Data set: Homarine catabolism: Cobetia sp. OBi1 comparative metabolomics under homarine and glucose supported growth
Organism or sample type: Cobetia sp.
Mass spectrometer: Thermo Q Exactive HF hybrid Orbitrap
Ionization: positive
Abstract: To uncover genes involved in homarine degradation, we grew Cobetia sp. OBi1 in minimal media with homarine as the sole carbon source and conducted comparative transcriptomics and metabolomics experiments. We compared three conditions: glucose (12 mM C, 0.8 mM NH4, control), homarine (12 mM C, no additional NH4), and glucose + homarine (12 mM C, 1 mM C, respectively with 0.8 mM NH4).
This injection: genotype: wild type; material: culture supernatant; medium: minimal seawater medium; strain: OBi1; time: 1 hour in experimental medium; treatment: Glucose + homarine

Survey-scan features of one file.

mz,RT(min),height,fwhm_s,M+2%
65.027,4.58,4.4e4,95,-
225.030,4.58,3.5e4,14,-
180.041,4.58,3.5e4,14,-
227.071,4.58,3.3e4,24,-
286.213,4.58,3.0e4,11,-
399.109,4.60,4.2e4,42,-
220.170,4.60,2.8e4,26,-
127.062,4.60,2.8e4,11,-
140.107,4.60,2.6e4,18,-
188.128,4.60,2.1e4,6,-
217.061,4.61,1.3e5,21,-
297.050,4.61,1.3e5,179,-
312.196,4.61,1.2e5,33,-
117.114,4.61,6.6e4,30,-
155.045,4.61,3.2e4,15,-
125.037,4.61,2.9e4,9,-
663.454,4.61,2.5e4,5,-
398.995,4.61,2.2e4,5,-
177.114,4.61,2.0e4,8,-
135.097,4.63,1.2e5,37,-
294.124,4.63,8.6e4,167,-
262.012,4.63,2.6e4,8,-
85.052,4.63,2.4e4,6,-
133.064,4.64,3.7e4,55,-
205.061,4.64,3.0e4,14,-
156.029,4.66,6.1e4,13,-
375.157,4.66,3.8e4,69,-
164.137,4.66,3.6e4,34,-
96.289,4.66,3.5e4,11,-
124.076,4.66,2.7e4,15,-
328.211,4.66,2.6e4,10,-
116.127,4.66,2.3e4,5,-
123.997,4.66,2.0e4,5,-
285.201,4.67,5.4e4,20,-
148.040,4.67,3.3e4,10,-
138.092,4.67,2.9e4,5,-
384.359,4.67,2.8e4,26,-
314.147,4.67,2.6e4,15,-
136.102,4.67,2.6e4,9,-
219.048,4.67,2.6e4,5,-
168.066,4.67,2.5e4,11,-
272.259,4.67,2.0e4,6,-
432.239,4.69,4.9e4,66,-
343.174,4.69,3.9e4,16,-
204.066,4.69,3.7e4,6,-
150.113,4.69,3.4e4,31,-
233.056,4.69,2.6e4,15,-
198.185,4.69,1.8e4,6,-
464.375,4.70,6.5e4,6,-
449.338,4.70,6.4e4,15,-
397.167,4.70,5.9e4,14,-
343.154,4.70,4.1e4,10,-
279.060,4.70,4.0e4,114,-
275.118,4.70,3.5e4,28,-
136.076,4.70,3.3e4,10,-
258.280,4.70,3.1e4,6,-
282.031,4.70,2.5e4,26,-
138.103,4.72,3.9e4,32,-
201.066,4.72,3.8e4,32,-
102.067,4.72,3.1e4,108,-
344.299,4.72,2.7e4,12,-
118.087,4.73,9.2e4,60,-
288.290,4.73,5.9e4,43,-
141.047,4.73,5.6e4,17,-
155.155,4.73,3.6e4,9,-
217.089,4.73,3.4e4,66,-
721.509,4.73,2.8e4,15,-
97.065,4.73,2.8e4,26,-
243.207,4.73,2.6e4,9,-
709.515,4.73,2.3e4,4,-
295.128,4.73,2.3e4,6,-
225.208,4.75,1.0e5,80,-
89.072,4.75,8.9e4,22,-
191.082,4.75,6.1e4,14,-
313.997,4.75,4.6e4,36,-
164.067,4.75,4.5e4,24,-
126.103,4.75,3.4e4,18,-
407.050,4.75,2.5e4,15,-
60.058,4.76,7.4e4,85,-
190.070,4.76,6.1e4,40,-
323.057,4.76,5.2e4,18,-
244.191,4.76,3.1e4,28,-
103.087,4.76,3.1e4,11,-
420.215,4.76,2.9e4,19,-
189.124,4.76,2.8e4,6,-
73.085,4.76,2.2e4,10,-
198.149,4.76,2.0e4,9,-
404.078,4.78,1.5e5,19,-
218.176,4.78,1.1e5,24,-
346.025,4.78,1.0e5,18,-
96.290,4.78,8.1e4,12,-
368.098,4.78,7.4e4,33,-
210.197,4.78,2.8e4,26,-
95.801,4.79,7.8e4,17,-
163.098,4.79,4.3e4,58,-
396.395,4.79,4.3e4,23,-
298.163,4.79,4.3e4,25,-
227.402,4.79,4.2e4,17,-
391.083,4.79,3.3e4,11,-
365.317,4.79,2.2e4,14,-
227.404,4.81,5.1e4,21,-
167.045,4.81,4.3e4,51,-
212.212,4.81,3.0e4,12,-
153.102,4.81,2.8e4,12,-
124.022,4.81,2.6e4,12,-
261.122,4.81,2.6e4,6,-
273.127,4.81,2.5e4,7,-
316.285,4.81,2.3e4,16,-
158.097,4.82,4.3e4,45,-
388.212,4.82,4.2e4,35,-
215.088,4.82,3.8e4,38,-
139.018,4.82,3.6e4,27,-
177.114,4.82,3.4e4,17,-
98.072,4.84,2.1e5,30,-
98.049,4.84,1.6e5,15,-
112.087,4.84,1.0e5,6,-
211.108,4.84,8.8e4,34,-
154.098,4.84,5.1e4,24,-
150.103,4.84,4.5e4,49,-
95.976,4.84,4.4e4,21,-
140.127,4.84,3.7e4,17,-
186.197,4.84,3.0e4,19,-
156.991,4.84,1.9e4,6,-
106.053,4.85,7.7e4,43,-
140.144,4.85,6.7e4,17,-
101.108,4.85,6.4e4,35,-
168.066,4.85,3.9e4,6,-
96.115,4.85,3.8e4,17,-
275.277,4.85,3.4e4,16,-
189.114,4.85,3.4e4,55,-
210.134,4.87,5.3e4,18,-
188.128,4.87,2.8e4,18,-
708.512,4.89,5.5e4,28,-
140.107,4.89,4.0e4,14,-
126.078,4.89,3.0e4,13,-
294.207,4.89,2.8e4,18,-
338.093,4.89,2.0e4,11,-
369.135,4.90,8.4e4,35,-
96.290,4.90,4.9e4,4,-
332.186,4.90,2.7e4,5,-
121.029,4.90,2.6e4,16,-
354.099,4.92,2.0e5,36,-
142.087,4.92,8.5e4,23,-
437.044,4.92,3.7e4,16,-
216.124,4.92,3.6e4,37,-
144.102,4.92,2.8e4,12,-
82.053,4.93,4.2e4,21,-
113.060,4.93,3.5e4,14,-
212.212,4.93,3.1e4,12,-
511.069,4.93,3.1e4,15,-
359.205,4.93,2.8e4,8,-
286.213,4.93,2.8e4,12,-
181.015,4.93,2.6e4,9,-
191.045,4.93,2.5e4,8,-
136.076,4.93,2.3e4,8,-
489.087,4.93,2.3e4,10,-
103.087,4.95,3.3e4,15,-
302.306,4.95,2.7e4,11,-
275.278,4.95,2.6e4,9,-
213.160,4.95,2.5e4,21,-
709.515,4.95,2.4e4,9,-
122.060,4.95,2.3e4,6,-
210.043,4.96,1.6e5,28,-
376.141,4.96,8.4e4,54,-
105.045,4.96,7.4e4,4,-
384.403,4.96,3.1e4,9,-
164.137,4.96,2.7e4,10,-
340.349,4.96,2.5e4,8,-
202.108,4.96,2.3e4,7,-
217.089,4.96,2.3e4,13,-
186.222,4.96,2.0e4,7,-
231.077,4.98,3.3e4,18,-
420.215,4.98,2.9e4,8,-
148.097,4.98,2.4e4,6,-
141.102,4.98,2.0e4,5,-
230.093,4.99,2.4e4,11,-
105.045,5.01,7.8e4,6,-
166.087,5.01,7.7e4,25,-
104.037,5.01,4.0e4,15,-
182.103,5.01,3.8e4,24,-
158.081,5.01,3.2e4,17,-
323.057,5.01,3.1e4,5,-
234.186,5.01,3.0e4,14,-
153.077,5.01,2.9e4,10,-
146.060,5.01,2.8e4,5,-
226.054,5.01,2.6e4,12,-
115.095,5.01,1.9e4,6,-
272.259,5.01,1.8e4,9,-
312.041,5.02,3.9e4,68,-
120.056,5.02,3.2e4,12,-
187.050,5.02,2.8e4,11,-
186.067,5.02,2.6e4,7,-
175.140,5.02,2.4e4,13,-
102.034,5.02,2.2e4,5,-
184.181,5.04,7.0e4,31,-
144.081,5.04,2.3e4,5,-
371.093,5.04,2.3e4,7,-
60.058,5.05,7.1e4,13,-
120.081,5.05,6.0e4,28,-
355.935,5.05,3.1e4,15,-
